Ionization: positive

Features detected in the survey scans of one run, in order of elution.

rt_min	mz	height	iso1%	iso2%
6.30	139.979	1.4e1	-	-
6.30	162.137	1.1e1	-	-
6.32	394.249	2.9e1	-	-
6.32	215.169	2.3e1	-	-
6.32	847.229	1.9e1	-	-
6.32	110.022	1.6e1	-	-
6.33	344.210	2.5e1	-	-
6.34	457.117	4.3e1	-	-
6.34	301.251	1.5e1	-	-
6.35	478.149	2.7e1	-	-
6.36	442.262	3.6e1	-	-
6.36	186.959	2.3e1	-	-
6.36	493.145	1.8e1	-	-
6.37	128.952	3.2e1	-	-
6.38	817.197	5.1e1	-	-
6.38	779.233	4.3e1	-	-
6.38	806.699	2.7e1	-	-
6.38	807.687	1.9e1	-	-
6.38	548.289	1.7e1	-	-
6.38	810.272	6.1e1	-	-
6.38	556.160	5.3e1	-	-
6.38	874.168	5.2e1	-	-
6.38	832.148	2.7e1	-	-
6.38	417.071	2.3e1	-	-
6.38	1540.466	2.2e1	-	-
6.39	186.964	3.0e1	-	-
6.40	760.221	2.6e1	-	-
6.40	811.259	2.0e1	-	-
6.40	600.322	1.8e1	-	-
6.40	479.139	1.7e1	-	-
6.40	184.980	9.1e0	-	-
6.42	155.003	2.5e1	-	-
6.42	201.016	1.6e1	-	-
6.42	139.995	1.3e1	-	-
6.42	725.208	1.2e1	-	-
6.44	100.512	1.1e1	-	-
6.45	128.957	4.4e1	-	-
6.46	113.968	6.0e1	-	-
6.46	166.089	2.5e1	-	-
6.47	110.019	1.9e1	-	-
6.49	115.969	1.2e1	-	-
6.50	130.970	4.4e1	-	-
6.50	201.007	1.6e1	-	-
6.51	186.959	2.9e1	-	-
6.51	669.181	1.5e1	-	-
6.52	169.975	1.0e1	-	-
6.54	113.965	5.2e1	-	-
6.60	301.253	1.3e1	-	-
6.61	315.233	3.2e1	-	-
6.61	729.376	1.7e1	-	-
6.63	157.999	1.3e1	-	-
6.64	182.985	2.5e1	-	-
6.64	100.512	1.3e1	-	-
6.65	102.090	1.5e1	-	-
6.65	201.016	1.4e1	-	-
6.66	115.970	1.2e1	-	-
6.70	186.965	3.1e1	-	-
6.70	111.983	1.6e1	-	-
6.71	803.253	1.2e1	-	-
6.73	201.007	1.7e1	-	-
6.74	110.021	1.8e1	-	-
6.75	169.983	1.9e1	-	-
6.76	675.204	1.0e1	-	-
6.78	285.180	2.1e1	-	-
6.80	128.955	4.2e1	-	-
6.80	102.095	1.9e1	-	-
6.80	158.008	1.1e1	-	-
6.81	128.957	3.7e1	-	-
6.81	155.003	3.0e1	-	-
6.82	100.508	1.4e1	-	-
6.82	171.990	1.2e1	-	-
6.83	112.019	2.8e1	-	-
6.83	111.520	1.0e1	-	-
6.84	145.932	1.2e1	-	-
6.85	100.511	1.3e1	-	-
6.91	201.017	2.0e1	-	-
6.93	186.959	3.0e1	-	-
6.93	114.966	1.0e1	-	-
6.95	111.984	1.8e1	-	-
6.95	145.938	1.2e1	-	-
6.97	271.064	1.6e1	-	-
6.98	557.162	3.6e1	24	-
6.99	158.004	1.7e1	-	-
7.01	130.972	3.4e1	-	-
7.02	114.979	1.3e1	-	-
7.02	145.934	1.1e1	-	-
7.03	113.968	5.5e1	-	-
7.03	112.021	2.5e1	-	-
7.03	201.014	2.2e1	-	-
7.03	100.511	1.2e1	-	-
7.04	714.061	4.7e1	-	-
7.04	330.074	3.1e1	-	-
7.04	143.964	1.4e1	-	-
7.05	169.976	1.1e1	-	-
7.05	185.991	1.1e1	-	-
7.07	426.020	1.3e1	-	-
7.07	139.990	1.3e1	-	-
7.08	115.968	1.3e1	-	-
7.11	712.213	5.4e1	-	-
7.11	766.287	1.3e1	-	-
7.12	621.441	5.1e1	-	-
7.12	708.372	4.4e1	-	-
7.12	487.342	4.2e1	-	-
7.13	367.190	6.0e1	-	-
7.13	681.422	5.8e1	-	-
7.13	135.120	3.7e1	-	-
7.13	277.213	3.4e1	-	-
7.13	133.104	3.4e1	-	-
7.13	682.414	2.8e1	-	-
7.13	303.077	1.4e1	-	-
7.13	121.105	1.0e1	-	-
7.14	159.120	5.0e1	-	-
7.14	360.280	4.3e1	-	-
7.14	167.147	2.8e1	-	-
7.14	586.414	1.4e1	-	-
7.15	360.276	5.4e1	-	-
7.16	557.166	2.1e1	-	-
7.16	328.250	1.3e1	-	-
7.20	155.004	1.9e1	-	-
7.20	135.116	1.8e1	-	-
7.21	374.292	4.5e1	-	-
7.21	159.118	2.5e1	-	-
7.22	112.016	2.1e1	-	-
7.23	110.025	9.7e0	-	-
7.24	112.961	1.2e1	-	-
7.25	130.969	3.5e1	-	-
7.26	143.964	1.1e1	-	-
7.26	201.014	2.8e1	-	-
7.26	115.967	2.1e1	-	-
7.28	155.000	3.0e1	-	-
7.28	169.982	1.6e1	-	-
7.29	100.513	1.2e1	-	-
7.31	113.968	6.2e1	-	-
7.31	185.978	1.3e1	-	-
7.32	111.982	1.8e1	-	-
7.33	184.992	1.3e1	-	-
7.34	100.508	1.4e1	-	-
7.34	159.975	1.4e1	-	-
7.35	110.021	2.1e1	-	-
7.36	396.227	3.5e1	-	-
7.36	139.987	2.0e1	-	-
7.40	128.955	4.2e1	-	-
7.42	112.020	3.4e1	-	-
7.42	201.011	2.3e1	-	-
7.43	143.967	1.4e1	-	-
7.44	186.960	2.4e1	-	-
7.44	182.986	2.4e1	-	-
7.45	130.967	3.9e1	-	-
7.47	323.091	5.5e1	-	-
7.47	102.092	2.4e1	-	-
7.48	238.073	5.0e1	-	-
7.48	283.071	5.0e1	-	-
7.48	123.120	2.3e1	-	-
7.48	211.138	3.7e1	-	-
7.48	396.235	1.1e1	-	-
7.49	285.069	3.9e1	-	-
7.49	154.998	2.7e1	-	-
7.50	130.971	3.2e1	-	-
7.51	100.512	1.9e1	-	-
7.53	115.972	1.2e1	-	-
7.53	1099.548	1.4e1	-	-
7.54	489.358	5.3e1	-	-
7.54	376.310	5.2e1	-	-
7.54	712.407	4.9e1	-	-
7.54	389.168	3.5e1	-	-
7.54	151.118	2.8e1	-	-
7.54	367.152	2.7e1	-	-
7.54	596.301	2.6e1	-	-
7.54	725.388	1.6e1	-	-
7.54	589.447	1.6e1	-	-
7.54	724.399	1.5e1	-	-
7.54	597.327	1.2e1	-	-
7.55	362.295	5.6e1	-	-
7.55	685.458	5.5e1	-	-
7.55	167.149	3.7e1	-	-
7.55	267.072	3.6e1	-	-
7.55	1098.558	3.1e1	-	-
7.55	388.178	2.3e1	-	-
7.55	313.242	2.2e1	-	-
7.55	885.216	1.5e1	-	-
7.56	684.463	2.7e1	-	-
7.56	150.138	1.6e1	-	-
7.56	183.136	1.6e1	-	-
7.56	393.170	1.4e1	-	-
7.56	599.175	1.4e1	-	-
7.56	583.339	1.0e1	-	-
7.57	615.313	2.8e1	-	-
7.57	510.196	1.3e1	-	-
7.57	377.308	1.3e1	-	-
7.58	308.092	2.4e1	-	-
7.59	147.118	5.7e1	-	-
7.59	323.086	3.9e1	-	-
7.59	617.307	1.6e1	-	-
7.59	139.992	1.4e1	-	-
7.59	349.286	1.4e1	-	-
7.59	115.970	1.3e1	-	-
7.60	155.003	2.1e1	-	-
7.61	389.177	2.2e1	-	-
7.61	110.017	1.4e1	-	-
7.63	107.088	2.0e1	-	-
